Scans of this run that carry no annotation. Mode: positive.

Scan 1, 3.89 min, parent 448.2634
89.0555; 29 | 133.0830; 100 | 135.0420; 11 | 175.0899; 12 | 177.1124; 42 | 198.0370; 9 | 221.1363; 21 | 223.0891; 10 | 236.0313; 24 | 261.1078; 11 | 263.0836; 17 | 263.1324; 10 | 283.1728; 30 | 308.1090; 9 | 328.1517; 12 | 337.1059; 11 | 370.0807; 62 | 415.1689; 17

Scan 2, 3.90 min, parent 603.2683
163.0690; 2 | 181.0429; 2 | 227.0559; 11 | 245.0669; 29 | 246.0735; 4 | 261.1091; 2 | 263.0773; 62 | 264.0824; 7 | 265.0798; 2 | 281.0894; 6 | 337.1027; 3 | 365.1326; 5 | 366.1367; 2 | 397.1571; 2 | 415.1638; 100 | 416.1677; 18 | 417.1627; 5 | 433.1751; 10

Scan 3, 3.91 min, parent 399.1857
91.0509; 4 | 150.0594; 4 | 191.0704; 10 | 193.0656; 14 | 195.0647; 5 | 203.1079; 6 | 211.0886; 59 | 211.1283; 4 | 212.0957; 9 | 229.0898; 100 | 230.0913; 17 | 231.0852; 18 | 247.1001; 73 | 248.1019; 17 | 249.0970; 9 | 381.1715; 7 | 382.1789; 7 | 399.1826; 5

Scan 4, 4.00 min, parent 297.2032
77.0618; 9 | 95.0816; 8 | 105.0264; 26 | 105.0451; 8 | 107.0799; 10 | 119.0441; 11 | 119.0816; 10 | 149.0584; 12 | 152.0816; 8 | 157.0987; 12 | 160.9901; 17 | 178.9966; 17 | 181.0929; 8 | 199.0426; 11 | 202.0083; 14 | 215.0187; 100 | 216.0291; 11 | 235.0775; 8

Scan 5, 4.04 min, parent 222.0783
101.0183; 6 | 105.0296; 39 | 121.0315; 5 | 122.0341; 5 | 135.0412; 5 | 140.1023; 4 | 145.0101; 12 | 149.0566; 22 | 163.0187; 14 | 173.0143; 5 | 181.0313; 36 | 182.0298; 9 | 199.0418; 100 | 200.0465; 26 | 201.0400; 31 | 207.0464; 8 | 208.0502; 5 | 209.0445; 4

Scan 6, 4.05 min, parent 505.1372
149.0569; 17 | 160.9863; 23 | 178.9969; 30 | 197.0104; 34 | 198.0155; 12 | 215.0204; 100 | 233.0261; 14 | 233.0771; 16 | 237.1069; 12 | 249.1440; 12 | 267.0506; 92 | 279.0737; 16 | 285.0634; 84 | 293.1295; 11 | 295.0468; 58 | 295.1487; 39 | 295.1847; 12 | 313.0566; 35

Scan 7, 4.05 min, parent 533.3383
89.0540; 29 | 133.0818; 100 | 134.0868; 7 | 144.0710; 6 | 155.0949; 9 | 166.0867; 7 | 175.0937; 6 | 177.1099; 35 | 178.1143; 13 | 221.1373; 16 | 223.1443; 6 | 233.0764; 19 | 239.1457; 6 | 255.0886; 6 | 283.1696; 15 | 309.1923; 6 | 325.1995; 10 | 426.7029; 8

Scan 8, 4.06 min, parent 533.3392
89.0545; 29 | 133.0827; 100 | 144.0710; 14 | 149.0582; 10 | 166.0825; 8 | 177.1103; 87 | 189.1245; 9 | 221.1334; 25 | 233.0745; 35 | 239.1419; 10 | 265.1636; 9 | 283.1713; 13 | 321.1643; 22 | 322.1179; 11 | 323.1463; 19 | 323.1797; 16 | 325.1931; 17 | 337.1022; 17

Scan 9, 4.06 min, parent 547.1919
156.0725; 3 | 181.0466; 3 | 185.0772; 1 | 233.0755; 13 | 234.0808; 2 | 335.1795; 2 | 337.1029; 100 | 337.1986; 1 | 338.1068; 18 | 339.1102; 3 | 492.3235; 1 | 510.3293; 1

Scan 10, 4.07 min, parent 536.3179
89.0541; 33 | 124.0823; 17 | 133.0829; 100 | 138.0603; 21 | 151.0376; 18 | 166.0858; 19 | 177.1081; 68 | 188.0996; 20 | 221.1364; 31 | 223.0914; 21 | 233.0780; 19 | 309.2026; 22 | 311.0770; 24 | 325.1917; 47 | 337.1014; 47 | 382.6848; 17 | 385.2008; 19 | 424.8475; 16

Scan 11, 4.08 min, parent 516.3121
133.0876; 8 | 134.1005; 7 | 151.0362; 100 | 152.0406; 7 | 185.0770; 26 | 191.1378; 6 | 199.0663; 6 | 229.0950; 5 | 233.0758; 14 | 239.1433; 6 | 253.0639; 5 | 295.0823; 12 | 296.0778; 6 | 305.1344; 19 | 307.1507; 8 | 308.1441; 9 | 313.0926; 5 | 343.1015; 6

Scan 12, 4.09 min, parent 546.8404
89.0545; 1 | 133.0813; 3 | 177.1076; 3 | 181.0446; 1 | 233.0761; 10 | 234.0804; 2 | 337.1027; 100 | 337.1695; 1 | 338.1054; 23 | 339.1113; 2

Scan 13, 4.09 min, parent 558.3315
89.0538; 21 | 133.0809; 100 | 144.0748; 22 | 155.0945; 19 | 177.1092; 66 | 178.1141; 16 | 184.0724; 13 | 188.1005; 24 | 210.1158; 11 | 221.1336; 45 | 243.1643; 11 | 283.1712; 33 | 327.2043; 12 | 337.1065; 20 | 347.1362; 11 | 349.2038; 19 | 351.1736; 12 | 549.3220; 18

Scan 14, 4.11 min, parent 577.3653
89.0549; 15 | 133.0820; 46 | 149.0580; 3 | 155.0952; 4 | 166.0848; 4 | 177.1091; 28 | 221.1366; 9 | 233.0746; 4 | 239.1463; 3 | 261.1150; 4 | 265.1574; 3 | 283.1738; 6 | 337.1014; 18 | 338.1033; 5 | 365.1334; 100 | 366.1374; 30 | 367.1349; 3 | 569.3528; 3

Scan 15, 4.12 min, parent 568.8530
133.0806; 100 | 177.1099; 69 | 221.1348; 37 | 239.1499; 23 | 265.1629; 21 | 283.1691; 28 | 308.1695; 15 | 309.1830; 12 | 337.0984; 22 | 338.1056; 24 | 365.1356; 12 | 369.2157; 14 | 381.2047; 15 | 407.1395; 12 | 503.1907; 12 | 534.4158; 12 | 567.2827; 16 | 567.3145; 21

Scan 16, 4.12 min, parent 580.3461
89.0552; 36 | 133.0831; 100 | 175.0925; 15 | 177.1081; 49 | 178.1155; 11 | 188.0999; 17 | 221.1347; 27 | 228.1332; 8 | 265.1393; 11 | 265.1641; 12 | 267.1172; 13 | 267.1530; 31 | 283.1709; 35 | 327.1941; 8 | 337.1068; 49 | 365.1335; 14 | 366.1307; 8 | 571.3299; 8

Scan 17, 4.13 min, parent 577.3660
89.0550; 6 | 133.0822; 20 | 155.0946; 4 | 177.1079; 21 | 199.1235; 4 | 221.1324; 5 | 231.0598; 3 | 233.0762; 6 | 261.1068; 13 | 263.0870; 6 | 265.1400; 7 | 283.1692; 4 | 327.2008; 3 | 337.1031; 36 | 338.1074; 14 | 365.1341; 100 | 366.1367; 25 | 367.1338; 5

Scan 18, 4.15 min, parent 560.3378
101.0564; 15 | 133.0837; 7 | 149.0539; 11 | 177.0896; 7 | 211.1372; 8 | 229.1353; 6 | 233.0713; 7 | 234.0809; 9 | 246.1887; 6 | 267.1150; 9 | 337.1027; 100 | 338.1014; 11 | 347.1757; 6 | 349.2060; 10 | 364.1770; 6 | 365.1357; 8 | 535.8140; 6 | 547.2371; 6

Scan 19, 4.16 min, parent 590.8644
89.0522; 18 | 122.0633; 11 | 133.0815; 43 | 149.0565; 15 | 177.1122; 35 | 213.1191; 13 | 221.1380; 14 | 253.1312; 13 | 277.1029; 56 | 277.1470; 29 | 337.0997; 56 | 365.1322; 100 | 366.1399; 18 | 408.7013; 11 | 448.7265; 13 | 460.7273; 12 | 525.5734; 11 | 531.2888; 12

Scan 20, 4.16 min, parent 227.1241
93.0590; 9 | 97.0083; 7 | 105.0275; 100 | 110.1015; 7 | 111.0449; 8 | 115.0485; 9 | 123.0061; 5 | 124.0868; 6 | 133.1023; 9 | 135.0755; 9 | 149.0541; 16 | 161.0529; 8 | 178.9970; 12 | 184.0012; 5 | 198.9940; 7 | 213.0694; 7 | 215.0174; 9 | 223.0576; 6

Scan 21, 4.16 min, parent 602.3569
89.0556; 22 | 131.0690; 12 | 133.0819; 100 | 144.0735; 9 | 166.0869; 15 | 175.0906; 8 | 177.1089; 39 | 188.0984; 21 | 210.0828; 7 | 221.1319; 8 | 251.1334; 7 | 283.1740; 9 | 315.1171; 8 | 337.1012; 22 | 338.1064; 14 | 345.1122; 7 | 365.1317; 34 | 366.1425; 16

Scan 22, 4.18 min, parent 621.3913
131.0639; 13 | 133.0819; 100 | 134.0837; 16 | 157.0787; 10 | 166.0854; 12 | 175.0971; 14 | 177.1096; 75 | 219.1199; 15 | 221.1358; 43 | 265.1632; 13 | 277.1015; 58 | 283.1712; 28 | 305.1342; 34 | 309.1877; 15 | 327.1992; 25 | 337.1027; 27 | 365.1333; 20 | 612.8736; 11

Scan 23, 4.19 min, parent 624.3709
89.0582; 30 | 117.0827; 13 | 131.0613; 12 | 133.0810; 91 | 166.0863; 15 | 177.1073; 100 | 221.1354; 33 | 255.1288; 15 | 265.1584; 31 | 283.1480; 13 | 283.1767; 30 | 309.1906; 14 | 327.2075; 16 | 337.1007; 54 | 353.2152; 11 | 533.1934; 11 | 605.3315; 11 | 622.0261; 14

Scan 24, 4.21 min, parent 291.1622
105.0283; 4 | 107.0656; 3 | 113.0796; 4 | 139.0566; 4 | 157.0699; 7 | 173.0476; 4 | 175.0784; 12 | 177.0715; 4 | 191.0520; 6 | 193.0889; 100 | 194.0913; 36 | 195.0855; 11 | 209.0679; 14 | 210.0668; 3 | 231.1054; 5 | 233.1054; 3 | 273.1589; 8 | 274.1494; 5

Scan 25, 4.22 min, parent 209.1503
80.9073; 4 | 91.0457; 5 | 95.0808; 5 | 105.0293; 100 | 105.0667; 4 | 123.0043; 4 | 123.0742; 5 | 149.0580; 18 | 152.0974; 5 | 153.0531; 5 | 164.9998; 6 | 166.0626; 7 | 166.9835; 4 | 173.0447; 9 | 191.0586; 21 | 199.0365; 7 | 203.9906; 6

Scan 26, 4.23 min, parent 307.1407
93.0663; 7 | 111.0405; 4 | 125.0577; 3 | 133.0969; 4 | 145.0966; 3 | 155.0332; 15 | 173.0439; 26 | 181.0083; 3 | 191.0542; 30 | 192.0542; 6 | 193.0184; 3 | 193.0845; 3 | 205.0527; 4 | 209.0664; 100 | 210.0688; 10 | 215.0171; 6 | 228.1011; 3 | 269.0692; 4

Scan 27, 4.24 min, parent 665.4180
89.0541; 29 | 113.0500; 11 | 133.0822; 52 | 166.0822; 16 | 177.1068; 81 | 188.1015; 15 | 221.1344; 26 | 265.1596; 18 | 283.1732; 14 | 327.2042; 11 | 337.1006; 38 | 349.1931; 100 | 350.2015; 14 | 351.2113; 20 | 353.2156; 14 | 365.1411; 18 | 656.9094; 16 | 665.4155; 20

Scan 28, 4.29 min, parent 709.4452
131.0672; 4 | 133.0821; 22 | 134.0829; 4 | 175.0929; 5 | 177.1075; 21 | 221.1382; 5 | 283.1703; 4 | 297.1692; 4 | 315.0981; 4 | 331.2120; 3 | 353.2132; 4 | 365.1338; 100 | 366.1365; 30 | 367.1449; 5 | 369.1877; 4 | 411.2549; 4 | 455.2743; 4 | 709.4482; 6

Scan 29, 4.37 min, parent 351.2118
95.0806; 8 | 105.0309; 7 | 122.0280; 5 | 123.0519; 6 | 126.0492; 6 | 163.0672; 6 | 174.0461; 8 | 207.0127; 6 | 207.1194; 6 | 215.0390; 8 | 220.0848; 6 | 223.0909; 6 | 247.0858; 11 | 277.1422; 6 | 311.0313; 5 | 333.1970; 6 | 349.1859; 11 | 351.2127; 100

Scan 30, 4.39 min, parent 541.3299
124.0779; 14 | 133.0806; 100 | 177.1083; 53 | 183.1385; 10 | 221.1336; 34 | 225.1239; 10 | 283.1727; 13 | 299.2091; 11 | 329.2068; 24 | 335.1677; 9 | 337.1034; 22 | 338.1106; 12 | 347.2151; 22 | 366.1362; 15 | 401.1325; 10 | 443.1926; 10 | 525.1707; 12 | 539.2940; 13

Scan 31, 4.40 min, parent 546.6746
89.0522; 2 | 124.0749; 2 | 133.0805; 5 | 146.0914; 1 | 149.0567; 2 | 177.1104; 3 | 178.1192; 1 | 181.0779; 2 | 233.0775; 15 | 234.0889; 1 | 265.1788; 2 | 283.1045; 1 | 335.1747; 3 | 337.0590; 2 | 337.1028; 100 | 338.1064; 24 | 365.1325; 2 | 543.3035; 2

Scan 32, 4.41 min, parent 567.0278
117.0847; 16 | 133.0818; 100 | 134.0851; 13 | 175.0966; 14 | 177.1076; 68 | 221.1362; 57 | 243.1514; 14 | 245.1319; 17 | 265.1642; 20 | 283.1732; 13 | 327.1986; 15 | 337.1025; 63 | 338.1029; 15 | 339.1078; 13 | 365.1290; 14 | 450.1723; 16 | 564.3633; 14 | 565.3662; 36

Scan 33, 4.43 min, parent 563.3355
89.0335; 9 | 89.0557; 17 | 131.0679; 9 | 133.0810; 52 | 149.0550; 11 | 175.0896; 10 | 177.1112; 25 | 221.1460; 12 | 233.0806; 13 | 249.1449; 15 | 251.1594; 13 | 337.1046; 100 | 352.1580; 9 | 365.1387; 19 | 387.2089; 9 | 489.3935; 10 | 548.2818; 9 | 561.3389; 12

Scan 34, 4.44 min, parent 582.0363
89.0558; 18 | 102.0620; 18 | 133.0819; 92 | 159.0906; 16 | 175.0943; 16 | 177.1081; 100 | 178.1136; 13 | 221.1334; 22 | 239.1497; 15 | 265.1115; 19 | 267.1495; 30 | 283.1756; 36 | 337.1029; 93 | 365.1340; 14 | 375.2262; 13 | 397.2346; 15 | 579.3518; 40 | 580.3445; 14

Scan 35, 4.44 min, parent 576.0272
133.0840; 14 | 177.1089; 10 | 221.1355; 4 | 233.0735; 8 | 261.1082; 15 | 262.1077; 2 | 262.1509; 3 | 279.1320; 2 | 335.1852; 3 | 337.1017; 45 | 338.1080; 7 | 358.1300; 2 | 365.1337; 100 | 366.1387; 15 | 367.1354; 6 | 401.0959; 3 | 527.1948; 3 | 539.3456; 3

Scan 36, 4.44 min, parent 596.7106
89.0564; 43 | 124.0765; 23 | 133.0811; 100 | 144.0713; 23 | 146.0895; 19 | 155.0948; 21 | 166.0857; 18 | 177.1078; 86 | 184.0694; 87 | 188.0973; 24 | 221.1362; 30 | 232.1236; 19 | 265.1639; 17 | 337.1020; 44 | 345.1697; 26 | 365.1364; 22 | 593.3181; 32 | 594.3271; 18

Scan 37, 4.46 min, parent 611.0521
89.0532; 50 | 133.0819; 93 | 175.0908; 19 | 177.1087; 100 | 179.1241; 16 | 188.1006; 30 | 204.0797; 14 | 221.1399; 61 | 222.1437; 15 | 229.1549; 12 | 239.1425; 13 | 267.1521; 15 | 283.1764; 12 | 295.1529; 12 | 337.1024; 43 | 366.1314; 12 | 471.2569; 14 | 590.7070; 13

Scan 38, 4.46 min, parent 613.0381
89.0562; 53 | 132.0715; 13 | 133.0810; 100 | 134.0879; 22 | 175.0950; 23 | 177.1081; 98 | 199.1237; 16 | 204.0837; 16 | 210.1062; 14 | 221.1325; 22 | 235.8090; 11 | 243.1494; 20 | 254.1489; 15 | 307.1659; 12 | 327.2004; 23 | 365.1317; 22 | 593.2961; 11 | 610.2864; 15

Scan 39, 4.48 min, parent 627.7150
89.0552; 25 | 125.0574; 8 | 133.0820; 100 | 146.0913; 12 | 151.0357; 24 | 155.0944; 11 | 177.1084; 65 | 178.1104; 10 | 188.0985; 16 | 221.1324; 17 | 231.1769; 8 | 283.1747; 18 | 313.0849; 8 | 314.0995; 10 | 327.2015; 8 | 337.1050; 12 | 365.1441; 10 | 625.3241; 10

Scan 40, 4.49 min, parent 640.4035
87.0409; 23 | 89.0524; 17 | 95.0795; 13 | 131.0703; 20 | 133.0820; 100 | 147.0705; 14 | 177.1094; 75 | 188.1022; 13 | 221.1360; 28 | 237.1316; 17 | 239.1483; 16 | 265.1574; 13 | 283.1743; 21 | 299.1092; 13 | 309.1844; 19 | 325.1970; 29 | 327.2010; 15 | 337.1012; 29

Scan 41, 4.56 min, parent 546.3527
110.0681; 6 | 133.0788; 5 | 156.0748; 19 | 161.1287; 3 | 173.0927; 3 | 177.1041; 3 | 221.1377; 3 | 233.0750; 14 | 234.0790; 4 | 337.1025; 100 | 338.1068; 18 | 446.3138; 4 | 492.3255; 9 | 493.3230; 4 | 510.3326; 13 | 528.3421; 7 | 529.3500; 2 | 546.3515; 17

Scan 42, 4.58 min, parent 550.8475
89.0537; 18 | 133.0822; 69 | 177.1093; 62 | 188.0983; 9 | 199.1207; 13 | 210.1132; 9 | 212.1272; 11 | 221.1366; 32 | 283.1707; 14 | 321.1660; 12 | 337.1022; 83 | 338.1051; 100 | 339.1057; 12 | 365.1292; 13 | 393.2075; 9 | 547.3481; 13 | 548.3608; 9 | 549.3035; 12

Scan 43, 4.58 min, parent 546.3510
89.0554; 5 | 133.0806; 10 | 146.0890; 3 | 175.0932; 2 | 177.1106; 10 | 188.1017; 3 | 233.0748; 9 | 234.0779; 2 | 283.1715; 2 | 337.1027; 100 | 338.1074; 20 | 339.1185; 3 | 365.1359; 2 | 415.2567; 2 | 493.3272; 3 | 510.3347; 4 | 528.3450; 5 | 546.3514; 18

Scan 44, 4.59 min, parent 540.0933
89.0546; 22 | 131.0798; 7 | 133.0816; 34 | 177.1108; 25 | 178.1130; 10 | 199.1251; 9 | 221.1334; 8 | 283.1751; 9 | 323.1440; 7 | 387.0054; 8 | 481.2022; 8 | 483.3571; 19 | 501.3629; 11 | 519.3809; 20 | 520.3740; 8 | 537.3220; 14 | 537.3861; 100 | 538.3926; 73

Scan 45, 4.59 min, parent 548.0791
89.0523; 2 | 117.0845; 2 | 133.0820; 13 | 177.1106; 12 | 178.1141; 2 | 183.0973; 2 | 210.1135; 2 | 221.1360; 4 | 233.0757; 12 | 252.1623; 2 | 309.1867; 2 | 321.1703; 2 | 337.1026; 100 | 337.2122; 2 | 338.1045; 18 | 339.1188; 2 | 528.3411; 4 | 546.3530; 20

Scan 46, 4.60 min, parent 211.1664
77.0342; 16 | 91.0484; 21 | 94.0726; 7 | 105.0295; 100 | 105.0641; 21 | 105.0869; 6 | 106.0673; 12 | 107.0762; 7 | 108.0480; 5 | 115.0464; 6 | 117.0645; 5 | 118.0670; 5 | 119.0800; 6 | 130.0649; 8 | 142.0767; 6 | 143.0500; 4 | 145.0181; 5 | 149.0553; 7

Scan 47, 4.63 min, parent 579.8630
89.0538; 22 | 102.0632; 24 | 131.0647; 16 | 133.0816; 100 | 177.1095; 31 | 199.1189; 10 | 267.1637; 12 | 272.1646; 15 | 283.1704; 11 | 308.1886; 10 | 337.1025; 72 | 338.1086; 28 | 349.2144; 15 | 351.1082; 12 | 365.1302; 34 | 366.1310; 23 | 577.3422; 12 | 578.3400; 13

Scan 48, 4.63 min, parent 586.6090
89.0543; 25 | 102.0635; 16 | 131.0694; 9 | 133.0814; 100 | 134.0852; 9 | 155.0951; 16 | 164.0992; 11 | 175.0937; 11 | 177.1095; 62 | 199.1236; 18 | 221.1367; 31 | 239.1432; 9 | 240.1438; 8 | 282.1875; 11 | 283.1732; 21 | 365.1237; 8 | 371.2201; 17 | 525.2878; 8

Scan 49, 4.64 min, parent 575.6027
89.0536; 4 | 133.0820; 28 | 144.0722; 9 | 177.1098; 10 | 178.1117; 4 | 261.1091; 21 | 265.1411; 5 | 278.1789; 4 | 283.1675; 4 | 305.1696; 5 | 337.1034; 40 | 338.1037; 7 | 349.1926; 6 | 351.2126; 4 | 365.1331; 100 | 366.1411; 21 | 367.1411; 7 | 505.3482; 4

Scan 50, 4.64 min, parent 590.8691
89.0539; 7 | 133.0818; 32 | 146.0890; 4 | 155.0974; 5 | 159.0955; 4 | 175.1067; 3 | 177.1085; 17 | 199.1217; 4 | 210.1116; 4 | 221.1360; 18 | 265.1682; 5 | 277.1769; 11 | 283.1731; 5 | 337.1035; 12 | 351.1988; 4 | 365.1334; 100 | 366.1382; 18 | 517.3209; 4

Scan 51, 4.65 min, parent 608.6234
89.0548; 17 | 102.0636; 9 | 133.0820; 100 | 144.0772; 8 | 146.0905; 7 | 155.0971; 12 | 166.0853; 8 | 175.0898; 13 | 177.1097; 58 | 210.1143; 12 | 221.1331; 22 | 239.1439; 8 | 265.1607; 9 | 283.1735; 16 | 337.1015; 22 | 338.0993; 9 | 365.1362; 21 | 366.1341; 8

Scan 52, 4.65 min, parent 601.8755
87.0399; 10 | 89.0552; 14 | 102.0625; 9 | 133.0813; 100 | 134.0840; 10 | 144.0751; 9 | 177.1086; 53 | 199.0869; 8 | 221.1335; 26 | 243.1344; 9 | 255.1445; 16 | 268.1049; 8 | 289.1389; 11 | 327.2016; 10 | 337.1042; 11 | 365.1262; 33 | 459.2715; 10 | 481.2643; 9

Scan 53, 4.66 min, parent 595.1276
89.0550; 9 | 131.0670; 4 | 133.0816; 12 | 146.0899; 4 | 166.0861; 3 | 177.1092; 12 | 219.1068; 3 | 221.1382; 3 | 265.1667; 3 | 279.1554; 3 | 281.1609; 3 | 283.1768; 5 | 337.1000; 9 | 365.1340; 100 | 365.1801; 5 | 366.1405; 16 | 367.1348; 5 | 593.3345; 5

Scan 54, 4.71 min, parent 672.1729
89.0553; 30 | 117.0856; 19 | 124.0744; 11 | 133.0820; 88 | 134.0834; 12 | 146.0908; 24 | 149.0554; 19 | 155.0965; 12 | 163.0720; 47 | 177.1081; 100 | 199.1227; 13 | 219.1216; 14 | 221.1335; 26 | 265.1589; 17 | 283.1749; 16 | 309.1898; 15 | 327.2013; 14 | 343.1536; 11

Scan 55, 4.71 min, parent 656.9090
89.0537; 22 | 105.0680; 15 | 117.0635; 15 | 133.0825; 100 | 139.0782; 17 | 146.0873; 24 | 163.0741; 16 | 177.1084; 58 | 203.1267; 13 | 209.1510; 15 | 212.1278; 19 | 221.1396; 13 | 239.1507; 22 | 283.1773; 45 | 299.1645; 13 | 337.1013; 11 | 338.1043; 35 | 339.1003; 21

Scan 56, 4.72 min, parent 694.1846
89.0553; 22 | 117.0862; 10 | 131.0667; 8 | 133.0820; 100 | 155.0934; 15 | 159.1124; 7 | 175.0938; 8 | 177.1070; 63 | 178.1107; 8 | 221.1354; 19 | 238.1627; 8 | 239.1450; 8 | 265.1628; 20 | 283.1707; 19 | 309.1884; 11 | 337.1030; 7 | 365.1352; 9 | 381.1103; 12

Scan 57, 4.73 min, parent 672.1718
89.0527; 17 | 125.0945; 10 | 133.0824; 55 | 149.0591; 20 | 163.0718; 100 | 177.1111; 69 | 221.1362; 23 | 265.1667; 14 | 281.1561; 10 | 283.1678; 13 | 309.1958; 12 | 327.2064; 13 | 343.1500; 25 | 344.1610; 9 | 365.1284; 9 | 447.0993; 10 | 613.3380; 10 | 635.3945; 10

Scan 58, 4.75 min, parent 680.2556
84.0769; 2 | 133.0787; 3 | 151.0730; 3 | 177.0878; 2 | 177.1060; 2 | 201.1208; 2 | 221.1304; 2 | 239.1217; 2 | 243.0980; 2 | 261.1081; 3 | 337.1020; 60 | 338.1033; 12 | 363.1772; 3 | 365.1333; 100 | 366.1349; 24 | 367.1411; 2 | 368.1422; 2 | 445.2319; 3

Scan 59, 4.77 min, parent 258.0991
77.0338; 2 | 105.0292; 100 | 106.0326; 13 | 160.9910; 1 | 163.0717; 35 | 164.0754; 5 | 197.0103; 2 | 215.0202; 9

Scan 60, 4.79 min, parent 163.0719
77.0329; 42 | 84.9561; 4 | 95.0476; 11 | 105.0283; 100 | 106.0322; 5

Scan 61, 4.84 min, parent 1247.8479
355.2634; 4 | 426.3263; 6 | 427.3217; 5 | 429.2587; 14 | 430.2612; 5 | 431.2754; 72 | 432.2768; 18 | 449.2870; 13 | 450.2849; 7 | 787.8589; 4 | 817.5689; 5 | 818.5768; 5 | 837.5430; 9 | 838.5530; 6 | 839.5585; 100 | 840.5634; 46 | 841.5828; 9 | 842.5763; 5

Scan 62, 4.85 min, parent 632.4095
89.0560; 13 | 133.0816; 32 | 177.1093; 47 | 178.1137; 11 | 204.0822; 13 | 209.1970; 10 | 221.1326; 17 | 271.8817; 10 | 309.1842; 15 | 355.2604; 100 | 356.2641; 31 | 373.2351; 10 | 373.2731; 43 | 374.2761; 15 | 395.0684; 10 | 427.2602; 16 | 431.2698; 11 | 632.4103; 12

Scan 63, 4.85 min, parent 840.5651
89.0537; 2 | 133.0830; 4 | 157.0986; 2 | 177.1080; 4 | 211.1349; 2 | 355.2544; 5 | 356.2665; 4 | 357.2661; 2 | 373.2668; 5 | 429.2597; 25 | 430.2620; 7 | 431.2739; 100 | 432.2769; 31 | 433.2775; 5 | 449.2852; 36 | 450.2823; 7 | 559.3196; 2 | 840.5563; 7

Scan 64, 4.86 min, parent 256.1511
77.0337; 7 | 95.0450; 2 | 105.0288; 100 | 105.0641; 2 | 106.0326; 11 | 117.0874; 1 | 123.0781; 1 | 147.0296; 1 | 160.9882; 4 | 161.9955; 2 | 163.0724; 11 | 164.0782; 2 | 178.9980; 2 | 184.0031; 1 | 197.0099; 2 | 202.0142; 2 | 215.0197; 6 | 233.0323; 2

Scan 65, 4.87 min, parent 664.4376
89.0545; 4 | 105.0282; 4 | 117.0863; 11 | 133.0820; 13 | 163.0715; 100 | 164.0747; 10 | 177.1070; 3 | 239.1243; 62 | 240.1316; 7 | 241.1291; 3 | 258.0986; 7 | 261.1061; 27 | 337.0973; 3 | 353.2435; 4 | 355.2610; 9 | 371.2508; 4 | 373.2648; 4 | 389.2737; 4

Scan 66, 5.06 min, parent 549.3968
133.0819; 11 | 144.0690; 2 | 168.1049; 2 | 177.1093; 6 | 223.1541; 2 | 233.0741; 9 | 234.0778; 4 | 310.1852; 2 | 337.1011; 100 | 338.1030; 29 | 339.1078; 3 | 365.1391; 3 | 408.2862; 3 | 437.2389; 2 | 508.3084; 2 | 547.3010; 2 | 547.3519; 7 | 549.4002; 30

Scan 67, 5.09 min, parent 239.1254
105.0291; 100 | 105.0529; 8 | 106.0308; 19 | 117.0630; 7 | 129.0658; 7 | 147.0937; 5 | 160.9865; 8 | 165.0009; 6 | 165.0860; 9 | 178.9959; 10 | 197.0009; 6 | 206.0068; 6 | 209.0651; 8 | 215.0185; 17 | 233.0258; 5

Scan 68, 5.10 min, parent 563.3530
95.0207; 9 | 133.0805; 21 | 142.8221; 9 | 165.1248; 9 | 240.1205; 9 | 243.1144; 10 | 249.1424; 12 | 251.0754; 10 | 261.1047; 15 | 321.1989; 13 | 337.1022; 46 | 337.6747; 14 | 338.1057; 24 | 365.1326; 9 | 365.2288; 10 | 481.2449; 9 | 561.3245; 41 | 563.3531; 100

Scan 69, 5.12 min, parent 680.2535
133.0807; 4 | 146.0841; 1 | 177.1087; 6 | 219.1185; 1 | 269.1461; 1 | 283.1697; 2 | 337.1027; 47 | 338.1041; 7 | 339.1032; 2 | 353.2430; 3 | 365.1338; 100 | 366.1372; 21 | 367.1382; 2 | 369.2324; 2 | 371.2545; 2 | 426.2502; 2 | 429.2622; 2 | 445.2325; 2

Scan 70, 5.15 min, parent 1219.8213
336.1052; 6 | 353.2496; 30 | 371.2558; 22 | 389.2658; 62 | 390.2705; 19 | 407.2784; 79 | 408.2820; 23 | 421.2444; 6 | 429.2579; 7 | 536.3042; 6 | 795.5435; 12 | 811.5323; 20 | 812.5457; 10 | 813.5515; 100 | 814.5552; 43 | 815.5550; 14 | 817.4838; 9 | 1028.2473; 6

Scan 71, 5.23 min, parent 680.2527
133.0787; 1 | 243.0957; 1 | 337.1017; 47 | 337.1819; 1 | 338.1067; 8 | 339.1107; 1 | 351.2110; 1 | 353.2267; 1 | 365.1331; 100 | 366.1371; 17 | 367.1429; 3

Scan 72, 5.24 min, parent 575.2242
115.0694; 3 | 117.0671; 4 | 143.1014; 3 | 149.0614; 3 | 177.1094; 3 | 189.1245; 3 | 207.1166; 3 | 227.1227; 3 | 233.0750; 7 | 261.1073; 51 | 262.1117; 11 | 263.1580; 4 | 264.1185; 4 | 337.1022; 100 | 338.1061; 26 | 365.1330; 61 | 366.1363; 12 | 520.2962; 3

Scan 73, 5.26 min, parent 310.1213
95.0817; 9 | 100.0719; 15 | 116.0139; 100 | 117.0680; 10 | 118.0283; 9 | 133.0971; 9 | 145.1046; 10 | 149.0210; 11 | 155.1119; 10 | 163.0371; 9 | 166.0508; 8 | 166.9520; 69 | 167.0257; 10 | 184.9599; 9 | 205.1158; 9 | 262.2154; 9 | 264.1078; 8 | 269.1151; 9

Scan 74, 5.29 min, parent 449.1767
105.0330; 10 | 109.1345; 6 | 117.0631; 6 | 178.9944; 6 | 215.0258; 6 | 215.0654; 7 | 233.0747; 13 | 236.8597; 6 | 313.1132; 6 | 331.1465; 6 | 331.2243; 6 | 333.0912; 25 | 339.1781; 6 | 392.2112; 6 | 433.2308; 6 | 447.2298; 7 | 447.2771; 11 | 449.1720; 100

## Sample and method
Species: Homo sapiens
Acquired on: maXis
Study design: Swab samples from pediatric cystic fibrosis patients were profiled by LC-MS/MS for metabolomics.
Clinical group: pediatric cystic fibrosis
Method: maXis LC-MS/MS
Data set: Pediatric CF samples
